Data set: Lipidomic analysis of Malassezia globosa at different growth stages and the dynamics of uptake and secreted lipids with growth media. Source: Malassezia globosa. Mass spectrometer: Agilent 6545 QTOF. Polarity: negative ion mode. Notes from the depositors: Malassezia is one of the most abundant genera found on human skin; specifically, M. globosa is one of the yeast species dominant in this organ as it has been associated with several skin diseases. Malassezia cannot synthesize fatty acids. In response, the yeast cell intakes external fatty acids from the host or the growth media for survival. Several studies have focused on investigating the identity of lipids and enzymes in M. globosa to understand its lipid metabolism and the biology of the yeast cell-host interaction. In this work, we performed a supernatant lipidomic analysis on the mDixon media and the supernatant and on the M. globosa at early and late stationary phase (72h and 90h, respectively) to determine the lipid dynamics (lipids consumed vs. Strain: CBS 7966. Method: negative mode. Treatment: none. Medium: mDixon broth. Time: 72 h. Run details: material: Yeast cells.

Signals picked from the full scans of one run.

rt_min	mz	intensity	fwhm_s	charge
13.26	1021.163	9.2e2	4	-
13.27	971.169	1.9e3	4	-
13.27	893.158	1.2e3	9	-
13.27	116.929	1.2e3	5	-
13.27	1021.236	9.8e2	5	-
13.27	970.167	1.9e3	5	-
13.28	170.833	1.4e3	8	-
13.28	895.156	1.2e3	6	-
13.28	1023.167	9.3e2	5	-
13.28	972.167	1.3e3	5	1
13.28	246.065	1.1e3	2	-
13.29	878.145	1.5e3	5	1
13.29	894.157	1.3e3	7	-
13.30	191.015	1.5e3	2	-
13.31	1026.165	1.3e3	6	-
13.32	959.240	1.7e3	6	1
13.33	134.894	9.5e2	4	-
13.33	220.028	1.0e3	12	-
13.34	128.998	9.6e2	3	-
13.36	223.029	2.0e3	5	-
13.36	807.105	1.0e3	7	-
13.36	1110.253	9.4e2	3	-
13.36	314.079	1.2e3	4	-
13.36	1164.262	9.5e2	4	-
13.37	1051.252	2.1e3	3	1
13.37	161.005	1.5e3	4	-
13.37	1067.246	1.3e3	2	1
13.37	1136.256	1.1e3	5	-
13.37	1121.257	2.2e3	5	1
13.37	1137.254	1.8e3	4	1
13.37	1120.260	1.2e3	4	-
13.37	1107.241	1.2e3	3	1
13.37	1111.249	9.2e2	3	1
13.38	1025.253	1.1e3	5	-
13.38	1165.259	1.1e3	3	1
13.38	1151.250	9.6e2	2	-
13.38	148.008	1.3e3	6	-
13.38	166.041	1.1e3	5	-
13.39	1006.247	9.8e2	3	-
13.39	149.009	1.7e3	4	-
13.44	146.012	1.7e3	4	-
13.44	976.180	1.2e3	5	1
13.46	975.180	1.2e3	6	-
13.47	451.294	1.2e3	2	-
13.47	116.929	1.3e3	1	-
13.49	247.025	1.3e3	10	-
13.50	219.050	1.3e3	8	-
13.51	136.863	1.1e3	7	-
13.51	233.029	1.1e3	4	-
13.52	112.007	1.7e3	2	-
13.52	161.005	1.7e3	4	-
13.53	173.010	1.3e3	6	-
13.53	189.022	9.5e2	13	-
13.55	104.998	1.9e3	3	-
13.57	175.875	9.9e2	1	-
13.57	443.350	9.4e2	8	-
13.58	246.027	1.5e3	11	-
13.61	116.928	1.1e3	7	-
13.61	221.024	1.0e3	4	-
13.62	231.015	9.2e2	8	-
13.62	116.026	9.8e2	9	-
13.63	219.029	1.6e3	30	-
13.64	160.011	1.1e3	2	-
13.64	517.322	1.0e3	17	-
13.64	230.014	9.5e2	8	-
13.66	161.004	1.1e3	9	-
13.67	917.209	1.2e3	4	-
13.67	250.020	9.5e2	2	-
13.69	1026.163	9.5e2	7	-
13.69	1025.163	9.2e2	6	-
13.71	206.015	1.2e3	7	-
13.72	1027.160	1.1e3	6	1
13.72	975.181	1.0e3	6	1
13.73	532.319	1.0e3	6	-
13.73	176.020	1.2e3	2	-
13.74	235.023	1.2e3	8	-
13.74	255.234	1.1e3	5	-
13.74	102.006	9.9e2	5	-
13.75	249.022	1.8e3	24	-
13.75	201.056	1.0e3	11	-
13.75	172.830	1.5e3	4	-
13.76	104.001	1.6e3	2	-
13.78	159.022	9.7e2	4	-
13.78	914.217	1.2e3	5	-
13.78	944.227	9.9e2	4	-
13.79	246.064	9.2e2	5	-
13.79	231.013	1.2e3	15	-
13.79	200.060	9.2e2	4	-
13.80	943.226	1.0e3	5	-
13.82	131.027	9.9e2	2	-
13.82	517.319	9.5e2	4	-
13.82	473.313	9.3e2	7	-
13.84	132.013	1.9e3	4	-
13.84	230.015	1.1e3	4	-
13.85	113.003	2.1e3	5	-
13.85	217.014	1.2e3	3	-
13.87	1095.859	1.5e3	6	1
13.87	128.001	1.1e3	7	-
13.87	247.062	1.0e3	6	-
13.87	311.170	1.7e3	20	-
13.88	219.011	9.3e2	4	-
13.88	177.002	1.1e3	3	-
13.88	109.041	1.1e3	30	-
13.89	139.007	1.3e3	2	-
13.89	105.017	1.5e3	8	-
13.89	116.026	1.1e3	2	-
13.90	245.028	9.2e2	3	-
13.90	1007.900	1.1e3	5	1
13.92	262.038	1.0e3	6	-
13.93	246.065	1.2e3	3	-
13.93	1036.994	1.0e3	6	-
13.93	429.305	9.7e2	4	-
13.95	112.006	2.0e3	1	-
13.95	160.011	9.3e2	9	-
13.97	128.002	1.2e3	7	-
13.98	1025.163	1.3e3	7	-
13.98	218.054	1.1e3	3	-
13.99	177.002	1.2e3	2	-
13.99	1026.166	1.4e3	7	-
14.02	1027.162	1.0e3	8	-
14.02	247.024	1.3e3	11	-
14.03	231.011	1.1e3	2	-
14.05	235.023	1.3e3	3	-
14.06	139.007	1.4e3	11	-
14.06	149.004	1.3e3	8	-
14.08	513.329	1.3e3	5	-
14.09	247.061	1.5e3	4	-
14.09	193.012	9.6e2	5	-
14.10	116.928	1.3e3	3	-
14.11	162.006	9.6e2	3	-
14.13	815.181	1.0e3	4	1
14.14	219.049	1.3e3	5	-
14.14	173.010	1.1e3	16	-
14.15	608.463	1.5e3	6	-
14.15	128.999	1.5e3	3	-
14.16	161.004	1.2e3	5	-
14.17	559.475	1.6e3	6	1
14.19	721.455	9.4e2	6	-
14.19	246.065	1.3e3	3	-
14.19	513.331	9.9e2	4	-
14.20	559.330	1.7e3	7	-
14.21	337.207	1.1e3	8	-
14.25	1028.163	1.6e3	5	1
14.25	175.874	1.2e3	3	-
14.27	112.007	1.8e3	2	-
14.27	146.012	1.4e3	9	-
14.28	877.145	9.9e2	5	1
14.30	231.012	1.2e3	9	-
14.30	247.026	1.3e3	16	-
14.30	159.021	1.0e3	3	-
14.30	876.147	9.1e2	5	-
14.31	174.024	1.5e3	2	-
14.31	415.322	1.0e3	35	-
14.31	1175.781	1.0e3	4	-
14.36	247.061	1.1e3	12	-
14.37	657.549	1.7e3	5	1
14.38	255.234	9.3e2	5	-
14.38	159.021	9.8e2	4	-
14.38	102.005	9.7e2	10	-
14.39	245.029	9.2e2	3	-
14.40	200.059	9.8e2	15	-
14.41	109.041	1.0e3	24	-
14.44	417.324	1.8e3	17	-
14.45	460.314	1.7e3	2	-
14.45	1009.132	9.8e2	5	-
14.46	163.004	1.2e3	2	-
14.46	1011.130	1.0e3	6	-
14.46	177.001	9.4e2	7	-
14.47	104.997	1.7e3	3	-
14.48	116.025	9.7e2	2	-
14.50	1050.200	1.1e3	6	-
14.50	132.923	2.3e3	12	-
14.51	1051.198	1.2e3	6	1
14.51	107.025	9.8e2	3	-
14.51	1028.191	1.1e3	5	1
14.53	967.194	1.1e3	5	-
14.53	1052.251	1.5e3	6	-
14.53	166.042	1.2e3	6	-
14.53	1151.264	1.1e3	6	1
14.54	1055.250	1.7e3	5	-
14.54	965.196	1.1e3	6	-
14.54	1121.262	1.0e3	5	-
14.54	1127.267	2.3e3	4	-
14.54	1096.256	1.3e3	5	1
14.54	1065.251	1.2e3	5	-
14.54	968.197	1.1e3	4	-
14.54	167.038	1.0e3	4	-
14.54	1089.247	9.3e2	3	-
14.54	1185.270	9.1e2	5	-
14.55	1194.277	1.5e3	5	-
14.55	1094.254	1.5e3	5	-
14.55	1141.264	1.4e3	5	-
14.55	1172.265	1.4e3	5	1
14.55	1105.266	1.1e3	5	-
14.55	1091.247	1.0e3	4	1
14.55	1053.250	1.9e3	6	-
14.55	1142.266	1.7e3	4	1
14.55	1117.262	1.6e3	4	1
14.55	1122.261	1.6e3	5	-
14.55	1066.249	1.4e3	5	1
14.55	1026.250	1.3e3	4	1
14.55	1051.252	1.3e3	4	-
14.55	1008.261	1.0e3	6	-
14.55	1155.262	9.8e2	4	1
14.55	1161.268	9.4e2	4	1
14.55	1239.280	9.4e2	5	1
14.56	1054.251	2.3e3	4	-
14.56	1211.271	2.2e3	4	1
14.56	1198.273	1.9e3	4	1
14.56	224.029	1.8e3	3	-
14.56	1128.266	1.4e3	5	1
14.56	1056.253	1.1e3	5	1
14.56	1070.256	9.9e2	5	1
14.56	1138.266	9.7e2	5	1
14.56	1101.271	1.9e3	4	1
14.56	1099.271	1.6e3	4	1
14.56	1140.268	1.3e3	6	-
14.56	1093.253	1.2e3	5	-
14.56	225.026	1.0e3	5	-
14.56	1116.263	1.0e3	4	-
14.56	1209.275	9.7e2	6	-
14.57	149.008	1.7e3	6	-
14.57	1210.272	1.3e3	4	-
14.57	459.315	1.1e3	2	-
14.57	1181.262	1.1e3	4	1
14.57	1154.263	1.0e3	5	-
14.57	1095.256	1.3e3	5	-
14.58	265.149	1.1e3	4	-
14.60	234.026	1.3e3	5	-
14.60	182.989	1.1e3	4	-
14.60	231.013	1.0e3	6	-
14.60	170.833	1.6e3	4	-
14.61	220.027	1.3e3	3	-
14.61	123.902	1.3e3	5	-
14.61	175.874	1.1e3	3	-
14.65	1033.259	1.4e3	6	1
14.65	177.017	1.1e3	2	-
14.65	230.014	1.1e3	14	-
14.68	1049.199	1.5e3	6	-
14.69	191.016	1.8e3	5	-
14.69	1050.201	1.7e3	4	1
14.69	247.061	1.4e3	3	-
14.69	173.010	9.2e2	12	-
14.69	104.001	1.3e3	1	-
14.74	160.008	1.2e3	6	-
14.74	186.957	1.0e3	5	-
14.75	290.034	9.2e2	3	-
14.76	218.052	1.0e3	11	-
14.76	532.322	1.0e3	4	-
14.77	246.026	1.4e3	14	-
14.77	134.895	9.3e2	4	-
14.81	116.026	1.0e3	8	-
14.81	186.007	2.1e3	3	-
14.82	239.061	9.2e2	3	-
14.84	219.028	1.3e3	10	-
14.85	219.011	9.1e2	5	-
14.86	176.020	1.4e3	2	-
14.87	145.898	9.3e2	2	-
14.88	1028.190	1.4e3	4	1
14.89	190.019	1.5e3	19	-
14.90	177.002	1.2e3	5	-
14.90	967.194	9.3e2	7	-
14.92	162.007	1.1e3	2	-
14.94	559.328	1.3e3	11	-
14.95	186.956	1.1e3	3	-
14.96	132.868	1.8e3	3	-
14.96	293.177	1.3e3	2	-
14.96	220.028	9.9e2	7	-
14.97	145.049	9.5e2	7	-
14.99	517.322	1.3e3	8	-
14.99	119.025	9.2e2	2	-
15.00	1201.125	1.2e3	5	-
15.00	1173.129	9.8e2	5	-
15.01	995.081	2.0e3	5	-
15.01	593.124	1.7e3	4	1
15.01	997.079	2.1e3	3	1
15.02	996.081	2.1e3	4	-
15.02	192.015	1.2e3	5	-
15.02	1202.123	1.1e3	5	1
15.02	1148.126	1.6e3	5	1
15.02	1199.127	1.3e3	4	1
15.06	175.021	2.0e3	5	-
15.07	246.026	1.7e3	6	-
15.07	129.004	1.0e3	6	-
15.08	460.314	1.5e3	17	-
15.08	193.011	9.8e2	42	-
15.09	104.001	1.3e3	8	-
15.09	1029.161	9.4e2	6	-
15.10	219.010	9.5e2	7	-
15.10	139.007	1.5e3	4	-
15.11	471.381	1.3e3	9	-
15.11	275.018	9.4e2	2	-
15.11	190.019	1.6e3	13	-
15.11	202.998	1.0e3	3	-
15.12	207.010	1.7e3	7	-
15.12	919.247	1.2e3	4	1
15.12	221.024	1.0e3	5	-
15.12	988.235	1.5e3	5	-
15.12	206.015	1.4e3	4	-
15.12	218.031	1.4e3	16	-
15.12	277.016	1.1e3	3	-
15.12	607.461	1.0e3	9	-
15.12	326.189	9.9e2	5	-
15.13	1017.245	1.4e3	5	1
15.13	1176.782	1.2e3	7	-
15.13	132.013	2.1e3	6	-
15.13	177.002	1.5e3	6	-
15.13	559.329	1.4e3	21	-
15.13	168.836	1.3e3	3	-
15.13	415.321	1.2e3	9	-
15.14	995.080	1.5e3	5	-
15.14	220.028	1.2e3	6	-
15.14	176.020	9.8e2	8	-
15.14	1175.178	9.4e2	7	-
15.15	459.316	1.1e3	9	-
15.15	185.010	9.1e2	4	-
15.15	996.081	1.8e3	5	-
15.15	746.615	1.7e3	10	1
15.15	561.491	1.3e3	7	-
15.15	313.080	1.1e3	5	-
15.16	231.013	1.3e3	17	-
15.16	245.029	1.3e3	3	-
15.16	337.207	1.3e3	7	-
15.16	116.026	9.3e2	13	-
15.16	729.618	1.4e3	14	1
15.17	451.294	1.9e3	9	1
15.17	443.351	1.3e3	8	-
15.17	230.014	1.2e3	10	-
15.17	136.863	9.6e2	6	-
15.18	161.004	1.3e3	5	-
15.18	234.026	1.3e3	16	-
15.18	461.332	9.7e2	13	-
15.18	239.060	9.6e2	17	-
15.19	112.007	1.7e3	3	-
15.19	1175.779	1.2e3	9	-
15.19	163.004	1.0e3	3	-
15.21	156.014	1.4e3	8	-
15.21	158.025	9.5e2	11	-
15.22	219.029	1.3e3	11	-
15.22	472.315	1.0e3	3	-
15.24	200.022	1.0e3	7	-
15.25	1030.161	1.1e3	9	-
15.25	201.022	2.3e3	11	-
15.27	235.023	1.3e3	19	-
15.27	107.025	9.7e2	3	-
15.29	937.112	1.4e3	6	1
15.30	1088.155	1.5e3	9	1
15.30	935.113	1.3e3	8	1
15.30	1140.156	9.2e2	6	1
15.31	558.332	1.3e3	25	-
15.31	245.029	1.1e3	7	-
15.33	142.925	1.0e3	16	-
15.33	104.021	9.7e2	8	-
15.35	265.149	1.2e3	2	-
15.35	219.011	1.0e3	6	-
15.36	247.062	1.3e3	3	-
15.36	529.323	9.5e2	31	-
15.36	129.003	1.2e3	5	-
15.36	159.021	9.7e2	3	-
15.37	173.010	9.5e2	13	-
15.37	128.998	1.5e3	4	-
15.37	160.007	1.0e3	2	-
15.38	161.004	1.5e3	4	-
15.40	247.025	1.4e3	16	-
15.40	429.285	9.1e2	10	-
15.40	487.353	1.0e3	6	-
15.43	192.014	9.2e2	8	-
15.43	217.036	1.1e3	4	-
15.43	220.028	1.0e3	8	-
15.44	173.011	1.1e3	5	-
15.45	557.335	9.9e2	2	-
15.46	335.013	1.1e3	6	-
15.46	326.189	1.0e3	3	-
15.46	160.009	1.0e3	11	-
15.47	201.056	9.2e2	9	-
15.48	134.894	1.0e3	5	-
15.50	459.319	1.2e3	3	-
15.50	246.065	1.1e3	8	-
15.51	415.321	9.1e2	12	-
15.51	501.309	9.1e2	7	-
15.52	149.004	1.5e3	4	-
15.52	105.017	1.3e3	4	-
15.53	132.867	2.0e3	1	-
15.53	189.022	9.3e2	12	-
15.55	182.988	1.2e3	3	-
15.55	339.328	9.5e2	4	-
15.56	219.028	1.3e3	12	-
15.56	163.003	1.1e3	3	-
15.58	249.021	2.1e3	15	-
15.60	1079.190	9.4e2	5	-
15.61	969.195	1.2e3	4	-
15.62	879.145	1.8e3	5	-
15.62	233.028	1.0e3	4	-
15.62	1081.192	1.1e3	6	1
15.62	1003.171	9.5e2	4	1
15.63	473.312	1.4e3	45	-
15.63	1080.189	9.5e2	5	-
15.63	965.196	2.2e3	5	1
15.66	224.030	1.3e3	4	-
15.66	1190.284	1.2e3	4	-
